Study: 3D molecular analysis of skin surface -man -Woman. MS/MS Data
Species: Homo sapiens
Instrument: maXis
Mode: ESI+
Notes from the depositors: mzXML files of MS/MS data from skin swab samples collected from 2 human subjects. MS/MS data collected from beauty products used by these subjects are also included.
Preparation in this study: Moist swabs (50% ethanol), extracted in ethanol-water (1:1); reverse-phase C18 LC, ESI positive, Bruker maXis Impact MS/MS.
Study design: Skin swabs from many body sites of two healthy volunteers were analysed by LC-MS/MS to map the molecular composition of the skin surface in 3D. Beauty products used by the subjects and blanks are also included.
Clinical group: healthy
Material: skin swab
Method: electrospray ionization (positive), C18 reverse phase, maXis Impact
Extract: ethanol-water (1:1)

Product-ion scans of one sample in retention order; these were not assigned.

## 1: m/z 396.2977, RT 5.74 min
mz;intensity
79.9819;85
119.0865;59
130.0096;37
137.1382;47
187.1441;36
224.9059;43
239.1533;45
241.0712;37
243.1022;29
257.8582;51
281.2484;100
300.9706;47
306.0005;43
319.8084;48
321.2049;16
323.6668;47
335.1220;43
338.1085;32
346.1839;67
350.2126;67
352.1891;65
376.2127;56
378.2650;36
379.3145;49
380.2491;88
380.3189;45
384.2836;47
393.3100;53
394.2121;52
394.2635;53

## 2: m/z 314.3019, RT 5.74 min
mz;intensity
94.9854;80
115.9587;34
130.0074;100
131.0076;93
196.9716;58
207.0306;47
219.0124;24
223.0565;78
225.0730;98
229.0760;61
253.1793;93
254.1301;85
255.0349;75
271.2599;68
273.9540;76
277.2144;47
280.2675;61
285.1120;93
285.1490;46
294.2083;61
295.0075;56
295.1272;70
296.1194;49
297.2127;54
297.3190;24
312.1295;76
314.3048;83

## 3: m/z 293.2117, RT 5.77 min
mz;intensity
95.0474;18
102.0910;21
116.1065;28
142.1227;44
143.1302;31
147.1214;17
150.9351;20
159.1203;16
160.1349;100
160.1535;26
161.1397;18
209.1200;19
222.1745;20
229.9350;12
249.1017;17
249.9473;7
266.1030;19
273.1869;15
273.2170;22
273.2625;32
275.1968;9
276.7273;25
277.2141;22
291.1173;24
291.1578;27
291.1967;23
291.2495;20

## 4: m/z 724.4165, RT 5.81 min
mz;intensity
157.0187;9
190.1255;13
227.2025;10
247.0175;10
269.1139;14
289.1782;9
300.9323;10
387.2026;11
394.2946;11
405.2315;13
423.9821;10
425.3517;9
506.8382;9
522.9529;10
525.3265;15
551.3132;10
620.0126;9
658.8848;9
660.2033;9
668.6460;12
670.9532;12
688.0706;11
691.3734;9
704.6479;11
705.5038;10
708.8641;9
709.4354;10
713.9966;10
721.1019;17
721.9340;18
722.3762;10
722.4520;14
724.4197;100

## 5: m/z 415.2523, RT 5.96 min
mz;intensity
99.0458;44
159.1150;38
161.1319;32
168.0007;41
178.0268;48
253.1471;34
289.0832;38
315.0147;42
326.3063;38
328.2142;50
341.1882;34
353.6612;22
354.4062;45
355.1607;35
357.1478;100
357.1876;50
358.1517;35
371.1689;82
372.1510;43
375.2708;36
376.1154;39
381.2617;42
395.2902;42
396.2921;32
397.3267;37
398.2912;25
401.2393;40
404.7706;21
412.7565;53
412.7929;40
413.1609;38
413.2410;53
413.2510;27
413.2693;79
413.3240;28
415.2467;26

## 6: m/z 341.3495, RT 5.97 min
mz;intensity
78.0819;2
186.2220;12
202.1177;11
213.2025;11
244.0332;14
255.2409;11
296.2915;23
296.9890;13
299.3185;10
318.3929;13
318.7338;12
339.2501;12
339.3161;5
341.3531;100

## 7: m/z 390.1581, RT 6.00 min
mz;intensity
149.0220;23
155.1442;32
167.0221;23
209.1716;10
217.1255;17
223.1482;41
225.0786;27
225.1513;24
237.1507;25
253.2137;24
253.8949;10
255.2268;26
259.1535;30
269.2509;41
287.1985;38
291.1881;23
297.9193;24
305.1964;38
320.1602;23
325.1320;32
333.2081;31
347.7697;32
349.1368;100
350.1524;20
351.1286;28
353.7062;32
354.1292;25
354.3464;15
355.1522;18
367.1461;46
368.1543;29
374.2577;31
385.1542;25
388.3421;85
388.4250;35

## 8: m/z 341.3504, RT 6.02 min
mz;intensity
137.1312;21
138.9735;24
164.9893;22
167.1458;21
205.0625;27
238.9133;4
240.2284;22
247.9819;7
248.3110;14
259.2180;26
262.2511;25
262.8928;27
279.2238;25
294.9015;29
296.3008;26
298.3011;20
313.2870;30
321.2440;20
325.2258;27
339.1373;33
339.2619;17
341.3550;100

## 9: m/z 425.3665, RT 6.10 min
mz;intensity
153.9150;11
180.1200;15
217.1111;19
225.1505;14
225.1833;21
231.1073;16
243.0369;13
251.9585;19
254.2346;17
257.1652;12
281.1609;18
288.9280;16
307.2643;27
322.3099;100
323.3095;50
339.1629;15
340.1530;5
341.9059;14
365.1503;19
366.1301;9
369.1711;21
377.9514;17
382.2576;10
383.6556;5
387.2616;16
394.6624;16
405.6846;13
415.2593;13
422.2632;8
425.3727;28

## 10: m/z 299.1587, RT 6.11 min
mz;intensity
131.1078;69
166.1620;60
207.0592;86
221.0343;75
236.1471;8
239.2354;100
240.1390;43
248.0791;22
253.1983;69
257.2447;64
269.2644;58
272.1094;33
299.1616;75

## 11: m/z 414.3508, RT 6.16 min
mz;intensity
84.9064;16
161.0969;10
168.0991;27
295.1751;24
295.2694;47
296.2564;9
299.2230;21
300.1496;22
304.8773;21
310.3041;18
311.3135;22
349.9372;18
371.1601;24
372.1678;21
372.2095;25
395.2480;12
395.2915;23
397.2999;13
398.1849;19
411.3356;23
412.2523;6
412.3533;12
414.3567;100

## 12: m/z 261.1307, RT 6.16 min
mz;intensity
114.0319;4
147.0660;29
212.1149;34
214.9645;26
227.0866;35
240.9971;31
243.2140;12
245.9806;33
259.0110;24
259.1252;20
259.1732;20
261.1310;100
